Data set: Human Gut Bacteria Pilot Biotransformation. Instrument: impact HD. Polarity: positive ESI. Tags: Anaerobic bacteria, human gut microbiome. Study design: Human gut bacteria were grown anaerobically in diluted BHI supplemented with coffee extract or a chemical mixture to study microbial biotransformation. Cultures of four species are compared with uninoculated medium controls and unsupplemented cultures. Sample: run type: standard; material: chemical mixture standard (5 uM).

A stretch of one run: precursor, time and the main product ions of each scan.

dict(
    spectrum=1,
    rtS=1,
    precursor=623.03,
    mz_array=np.array([289.93,331.94,351.95,393.96,413.97,415.96,455.98,457.98,475.99,477.98,540.00,541.01,558.01,623.03]),
    intensity_array=np.array([47,70,56,163,103,105,144,46,158,331,765,87,289,999])
)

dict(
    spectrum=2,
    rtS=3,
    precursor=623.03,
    mz_array=np.array([289.93,331.94,351.95,353.94,393.96,413.97,415.96,455.98,475.99,477.98,540.00,541.01,558.02,623.03]),
    intensity_array=np.array([39,82,52,37,146,109,103,127,166,302,801,84,258,999])
)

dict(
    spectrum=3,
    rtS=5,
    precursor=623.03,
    mz_array=np.array([289.93,331.94,351.95,393.96,413.97,415.96,455.98,475.99,477.98,478.98,540.00,541.01,558.02,623.03]),
    intensity_array=np.array([55,74,67,120,95,98,131,168,303,52,748,105,279,999])
)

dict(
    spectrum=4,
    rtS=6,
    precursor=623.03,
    mz_array=np.array([289.93,331.94,351.95,393.96,413.97,415.96,455.98,457.98,475.99,477.98,540.00,541.01,558.01,623.03]),
    intensity_array=np.array([49,93,71,180,137,116,161,53,193,318,894,92,323,999])
)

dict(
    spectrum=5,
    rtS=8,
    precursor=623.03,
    mz_array=np.array([289.93,331.94,351.95,393.96,413.97,415.96,455.98,457.98,475.99,477.98,540.00,541.01,558.01,623.03]),
    intensity_array=np.array([60,108,63,161,111,126,147,65,174,331,854,99,320,999])
)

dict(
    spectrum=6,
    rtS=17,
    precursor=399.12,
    mz_array=np.array([104.95,164.89,167.00,176.96,239.01,276.99,279.07,280.08,356.11,357.11,381.11,382.08,399.12,399.30]),
    intensity_array=np.array([29,84,44,20,66,26,128,25,63,24,18,31,999,53])
)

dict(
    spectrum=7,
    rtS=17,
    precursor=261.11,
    mz_array=np.array([100.96,104.95,156.99,182.98,185.96,200.99,261.11]),
    intensity_array=np.array([107,999,37,61,79,138,121])
)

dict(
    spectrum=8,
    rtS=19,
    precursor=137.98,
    mz_array=np.array([85.95,87.45,94.96,96.46,100.46,103.97,108.45,109.45,109.47,115.96,117.46,118.46,124.97,126.46]),
    intensity_array=np.array([225,85,999,139,180,391,388,62,96,291,878,92,277,98])
)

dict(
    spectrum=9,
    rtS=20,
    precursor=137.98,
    mz_array=np.array([85.95,87.45,94.96,95.96,96.46,100.46,103.97,108.45,109.47,115.96,117.46,118.46,124.97,126.46]),
    intensity_array=np.array([284,114,999,77,143,81,382,442,73,328,967,160,242,128])
)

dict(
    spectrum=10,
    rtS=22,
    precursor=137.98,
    mz_array=np.array([76.95,85.95,87.45,94.96,95.96,96.46,103.97,108.45,115.96,117.46,117.96,118.46,124.97,126.46]),
    intensity_array=np.array([62,254,110,999,83,141,415,422,323,936,62,85,220,115])
)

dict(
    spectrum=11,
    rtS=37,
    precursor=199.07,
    mz_array=np.array([105.03,129.98,130.03,131.02,156.02,156.98,157.04,158.04,182.04,183.04,184.04,185.05,198.99,199.07]),
    intensity_array=np.array([33,100,25,76,25,47,105,85,49,20,999,135,41,961])
)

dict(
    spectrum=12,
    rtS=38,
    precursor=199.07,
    mz_array=np.array([105.02,123.01,129.98,130.02,131.02,156.02,156.98,157.03,158.04,182.04,184.04,185.05,198.99,199.07]),
    intensity_array=np.array([29,24,57,27,94,26,25,112,92,33,999,134,23,906])
)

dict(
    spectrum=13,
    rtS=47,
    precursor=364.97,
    mz_array=np.array([134.94,150.92,152.91,152.96,243.94,256.93,260.97,274.95,285.94,288.93,292.96,303.96,304.96,305.96]),
    intensity_array=np.array([200,223,182,217,314,268,463,802,189,219,479,744,999,200])
)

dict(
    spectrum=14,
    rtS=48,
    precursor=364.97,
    mz_array=np.array([134.94,150.92,152.95,168.93,212.97,256.93,260.97,274.95,285.94,286.95,292.96,303.95,304.96,307.04]),
    intensity_array=np.array([345,231,207,193,201,248,211,879,266,214,422,636,999,229])
)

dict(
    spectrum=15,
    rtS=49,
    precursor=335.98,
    mz_array=np.array([98.93,101.90,116.94,119.92,137.93,155.95,176.96,179.93,194.97,195.97,197.95,212.98,215.96,275.97]),
    intensity_array=np.array([146,266,103,140,107,112,85,311,208,76,863,91,999,78])
)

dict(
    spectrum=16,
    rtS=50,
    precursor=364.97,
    mz_array=np.array([134.94,152.91,152.95,247.06,256.94,257.93,274.95,285.94,288.93,292.96,303.95,304.96,306.95,307.04]),
    intensity_array=np.array([325,170,183,205,292,237,999,252,270,596,619,974,186,191])
)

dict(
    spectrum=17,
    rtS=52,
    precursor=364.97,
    mz_array=np.array([134.94,150.92,152.91,152.95,168.93,212.97,256.94,257.93,260.97,274.95,292.96,303.96,304.96,307.04]),
    intensity_array=np.array([486,188,188,488,243,320,374,185,183,687,364,416,999,249])
)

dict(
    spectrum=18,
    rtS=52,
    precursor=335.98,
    mz_array=np.array([98.93,101.90,116.94,119.92,134.96,137.93,155.95,176.96,179.93,194.97,197.95,212.98,215.96,257.96]),
    intensity_array=np.array([161,376,89,166,118,115,114,139,340,185,843,101,999,64])
)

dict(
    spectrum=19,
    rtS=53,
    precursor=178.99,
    mz_array=np.array([94.96,95.96,96.96,100.96,103.97,108.45,109.45,115.96,116.96,117.46,118.46,119.45,132.46,158.97]),
    intensity_array=np.array([557,244,225,999,264,273,229,201,170,514,539,185,200,619])
)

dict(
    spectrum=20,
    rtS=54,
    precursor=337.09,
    mz_array=np.array([101.90,116.94,119.92,137.93,155.95,176.96,179.93,194.97,196.97,197.95,200.99,212.99,215.96,279.01]),
    intensity_array=np.array([331,54,162,123,89,58,309,116,61,780,62,59,999,78])
)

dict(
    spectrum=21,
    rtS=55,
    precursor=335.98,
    mz_array=np.array([98.93,101.90,116.94,119.92,134.96,137.93,155.95,176.96,179.93,194.97,196.97,197.95,212.98,215.96]),
    intensity_array=np.array([126,388,79,132,68,106,86,112,348,207,97,963,86,999])
)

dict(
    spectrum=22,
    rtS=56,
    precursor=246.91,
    mz_array=np.array([108.87,144.06,153.86,155.86,168.89,170.88,171.87,173.87,185.92,186.90,187.90,188.90,189.88,204.92]),
    intensity_array=np.array([167,68,148,93,241,149,341,196,77,999,116,221,105,76])
)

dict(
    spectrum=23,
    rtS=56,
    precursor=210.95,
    mz_array=np.array([86.05,94.96,108.45,115.96,116.44,117.46,123.95,124.97,132.06,134.88,150.92,167.92,168.93,185.94]),
    intensity_array=np.array([465,362,436,271,266,946,999,538,188,266,213,179,378,245])
)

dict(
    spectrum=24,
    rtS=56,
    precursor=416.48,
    mz_array=np.array([63.37,100.96,179.93,197.95,199.94,215.96,217.95,255.04,257.96,259.95,275.97,276.97,337.09,338.09]),
    intensity_array=np.array([40,44,206,457,45,999,50,202,300,62,311,67,430,79])
)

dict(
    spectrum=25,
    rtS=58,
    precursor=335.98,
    mz_array=np.array([98.93,101.90,116.94,119.92,137.93,152.97,155.95,176.96,179.93,194.97,197.95,212.98,215.96,257.96]),
    intensity_array=np.array([182,319,96,245,128,68,139,111,410,257,913,94,999,66])
)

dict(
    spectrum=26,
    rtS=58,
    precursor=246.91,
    mz_array=np.array([90.85,108.87,124.97,126.88,153.86,168.89,170.88,171.87,173.87,176.99,186.90,188.90,189.88,204.92]),
    intensity_array=np.array([87,193,106,120,112,546,194,427,89,75,999,272,88,75])
)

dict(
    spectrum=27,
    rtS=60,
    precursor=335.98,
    mz_array=np.array([98.93,101.90,116.94,119.92,134.96,137.93,176.96,179.93,194.97,195.97,197.95,212.99,215.96,217.96]),
    intensity_array=np.array([142,357,124,177,80,105,104,315,266,80,814,134,999,71])
)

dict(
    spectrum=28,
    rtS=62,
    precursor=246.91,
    mz_array=np.array([108.87,153.86,155.86,168.89,169.88,170.89,171.87,173.87,186.90,188.89,189.89,204.91,221.88,238.95]),
    intensity_array=np.array([83,101,90,335,73,124,296,93,999,487,125,147,116,74])
)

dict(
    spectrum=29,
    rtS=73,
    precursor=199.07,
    mz_array=np.array([130.02,131.02,156.02,157.04,158.04,182.04,184.04,185.05,199.07]),
    intensity_array=np.array([26,74,33,84,94,41,999,131,875])
)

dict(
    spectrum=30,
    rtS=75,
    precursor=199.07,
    mz_array=np.array([130.03,131.02,156.02,157.04,158.04,182.04,184.04,185.05,199.07]),
    intensity_array=np.array([24,75,39,99,106,48,999,131,841])
)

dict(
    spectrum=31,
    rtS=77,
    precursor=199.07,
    mz_array=np.array([130.02,131.02,145.04,156.02,157.03,158.04,182.04,184.04,185.05,199.07]),
    intensity_array=np.array([21,74,21,39,83,83,40,999,125,881])
)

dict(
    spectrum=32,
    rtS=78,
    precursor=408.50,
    mz_array=np.array([154.95,172.97,194.97,210.94,212.98,230.99,254.98,269.96,272.99,287.96,288.97,289.97,291.01,329.97]),
    intensity_array=np.array([76,98,298,106,154,461,142,87,999,149,82,79,854,227])
)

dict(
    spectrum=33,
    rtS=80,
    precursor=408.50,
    mz_array=np.array([193.93,194.97,212.98,231.00,254.98,269.96,270.97,272.99,287.97,288.97,291.00,329.97,330.98,333.00]),
    intensity_array=np.array([87,144,230,570,155,200,91,893,151,250,999,328,105,124])
)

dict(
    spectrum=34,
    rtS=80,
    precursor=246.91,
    mz_array=np.array([90.85,108.87,118.87,124.97,150.92,153.86,168.89,170.88,171.87,186.90,188.90,204.91,215.86,221.88]),
    intensity_array=np.array([101,194,90,93,70,202,238,108,357,999,148,149,69,145])
)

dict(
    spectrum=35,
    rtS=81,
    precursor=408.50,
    mz_array=np.array([194.96,210.95,212.98,230.99,254.98,269.97,272.99,273.99,287.97,288.97,291.00,292.01,329.97,330.98]),
    intensity_array=np.array([59,99,210,382,185,126,608,52,122,90,999,56,291,55])
)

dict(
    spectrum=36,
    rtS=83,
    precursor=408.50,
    mz_array=np.array([210.95,212.98,225.97,230.99,254.98,269.96,272.99,287.04,287.98,288.96,291.00,292.01,329.97,330.99]),
    intensity_array=np.array([78,219,48,371,76,57,578,78,114,115,999,69,349,75])
)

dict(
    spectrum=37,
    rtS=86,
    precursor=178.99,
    mz_array=np.array([94.96,95.96,96.96,100.96,103.97,108.45,109.45,116.96,117.46,118.46,119.45,132.46,142.94,158.97]),
    intensity_array=np.array([685,227,202,999,284,231,289,197,560,596,263,235,206,684])
)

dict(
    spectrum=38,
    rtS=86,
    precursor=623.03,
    mz_array=np.array([287.93,331.94,393.96,413.97,415.97,455.98,457.97,475.99,477.99,478.98,540.00,541.01,558.01,623.03]),
    intensity_array=np.array([63,118,159,102,121,163,58,189,302,58,889,111,319,999])
)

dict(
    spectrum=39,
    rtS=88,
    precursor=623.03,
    mz_array=np.array([289.93,291.92,331.94,351.95,393.96,413.97,415.96,455.98,475.99,477.98,540.00,541.00,558.02,623.03]),
    intensity_array=np.array([54,41,87,51,132,83,83,158,139,277,770,90,277,999])
)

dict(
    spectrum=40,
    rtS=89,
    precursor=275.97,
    mz_array=np.array([158.04,184.04,199.07,200.07]),
    intensity_array=np.array([31,100,999,123])
)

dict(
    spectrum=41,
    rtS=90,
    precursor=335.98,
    mz_array=np.array([98.93,101.90,116.94,119.92,137.93,155.95,176.96,179.93,194.97,196.97,197.95,212.98,215.96,257.96]),
    intensity_array=np.array([161,362,107,172,113,110,101,407,222,87,813,113,999,65])
)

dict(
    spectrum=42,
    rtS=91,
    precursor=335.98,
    mz_array=np.array([98.93,101.90,116.94,119.92,134.96,137.93,155.95,176.96,179.93,194.97,196.97,197.95,212.98,215.96]),
    intensity_array=np.array([146,305,95,185,67,127,100,100,406,235,65,737,107,999])
)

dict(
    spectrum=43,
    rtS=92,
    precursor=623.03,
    mz_array=np.array([331.94,351.95,353.95,393.96,413.97,415.96,455.98,457.98,475.99,477.98,540.00,541.01,558.01,623.03]),
    intensity_array=np.array([60,71,56,99,59,90,134,42,137,270,766,74,252,999])
)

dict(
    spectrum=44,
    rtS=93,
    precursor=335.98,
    mz_array=np.array([98.93,101.90,116.94,119.92,134.96,155.95,176.96,179.93,194.97,196.97,197.95,212.99,215.96,257.96]),
    intensity_array=np.array([145,317,132,194,76,107,108,364,212,81,821,120,999,74])
)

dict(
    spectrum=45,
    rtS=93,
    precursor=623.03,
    mz_array=np.array([290.91,331.94,351.95,393.96,413.97,415.96,455.98,475.99,477.98,540.00,541.01,558.02,559.02,623.03]),
    intensity_array=np.array([40,58,106,209,75,96,87,198,281,761,110,292,48,999])
)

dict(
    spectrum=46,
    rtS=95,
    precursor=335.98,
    mz_array=np.array([98.93,101.90,116.94,119.92,134.96,137.93,155.95,176.96,179.93,194.97,196.97,197.95,212.98,215.96]),
    intensity_array=np.array([129,311,101,170,77,90,69,113,326,210,71,824,122,999])
)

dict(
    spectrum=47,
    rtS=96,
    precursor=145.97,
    mz_array=np.array([70.90,72.88,85.95,90.90,94.96,95.96,96.46,103.97,108.45,116.44,116.87,117.46,117.93,134.88]),
    intensity_array=np.array([224,277,143,206,994,138,180,485,237,391,423,470,163,999])
)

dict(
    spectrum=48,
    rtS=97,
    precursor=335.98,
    mz_array=np.array([98.93,101.90,116.94,119.92,137.93,155.95,176.96,179.93,194.97,196.97,197.95,212.98,215.96,257.96]),
    intensity_array=np.array([159,404,121,158,152,71,92,363,213,84,823,116,999,70])
)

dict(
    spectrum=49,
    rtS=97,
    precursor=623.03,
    mz_array=np.array([269.92,331.93,351.95,353.94,393.96,413.97,415.96,455.98,475.99,477.98,540.00,541.00,558.01,623.03]),
    intensity_array=np.array([40,101,52,80,100,92,111,101,146,251,699,83,280,999])
)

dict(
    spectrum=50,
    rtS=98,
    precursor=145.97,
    mz_array=np.array([72.88,85.95,87.45,88.92,90.90,94.96,96.46,103.97,108.45,115.93,116.44,116.87,117.46,134.88]),
    intensity_array=np.array([126,257,116,128,412,517,215,263,205,139,111,411,434,999])
)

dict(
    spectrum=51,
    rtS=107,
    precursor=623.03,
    mz_array=np.array([331.94,351.94,393.96,395.96,413.96,415.96,455.98,457.98,475.99,477.98,540.00,541.00,558.01,623.03]),
    intensity_array=np.array([64,57,140,44,82,121,123,75,192,381,826,103,239,999])
)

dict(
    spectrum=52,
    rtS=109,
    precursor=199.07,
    mz_array=np.array([130.03,131.02,156.02,157.03,158.04,182.04,184.04,185.05,199.07]),
    intensity_array=np.array([21,92,34,79,87,36,999,123,827])
)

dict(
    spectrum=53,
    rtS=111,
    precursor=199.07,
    mz_array=np.array([130.02,131.02,156.02,157.04,158.04,182.04,184.04,185.05,199.07]),
    intensity_array=np.array([24,92,39,96,86,43,999,118,860])
)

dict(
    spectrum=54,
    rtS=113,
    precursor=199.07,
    mz_array=np.array([130.02,131.02,156.02,157.04,158.04,182.04,184.04,185.05,199.07]),
    intensity_array=np.array([24,83,30,97,102,50,999,121,830])
)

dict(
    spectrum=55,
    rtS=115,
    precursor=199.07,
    mz_array=np.array([130.02,131.02,156.02,157.03,158.04,182.04,183.04,184.04,185.05,199.07]),
    intensity_array=np.array([25,76,32,89,92,47,24,999,126,851])
)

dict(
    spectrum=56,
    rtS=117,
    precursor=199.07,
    mz_array=np.array([130.03,131.02,156.02,157.04,158.04,182.04,183.05,184.04,185.05,199.07]),
    intensity_array=np.array([29,82,38,108,93,46,20,999,125,877])
)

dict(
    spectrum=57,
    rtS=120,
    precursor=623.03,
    mz_array=np.array([289.93,291.92,331.94,393.96,413.97,415.96,455.98,457.98,475.99,477.98,540.00,541.01,558.01,623.03]),
    intensity_array=np.array([60,61,52,107,107,103,142,72,202,351,907,80,294,999])
)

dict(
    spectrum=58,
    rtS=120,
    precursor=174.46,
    mz_array=np.array([76.95,85.95,87.45,94.96,96.46,99.44,103.97,108.45,115.96,117.46,117.96,118.46,124.97,126.46]),
    intensity_array=np.array([55,263,50,693,51,72,270,477,344,999,57,76,267,106])
)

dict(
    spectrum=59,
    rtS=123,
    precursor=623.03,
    mz_array=np.array([331.94,351.95,353.94,393.96,413.97,415.97,455.98,475.99,477.98,478.98,540.00,541.01,558.01,623.03]),
    intensity_array=np.array([102,81,56,147,121,76,119,153,395,53,768,106,329,999])
)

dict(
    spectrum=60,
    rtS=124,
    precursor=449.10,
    mz_array=np.array([136.94,154.95,172.96,287.04,288.04,297.47,307.48,317.48,327.48,328.48,337.49,338.49,358.49,368.49]),
    intensity_array=np.array([109,127,98,999,124,75,64,92,72,51,40,48,52,56])
)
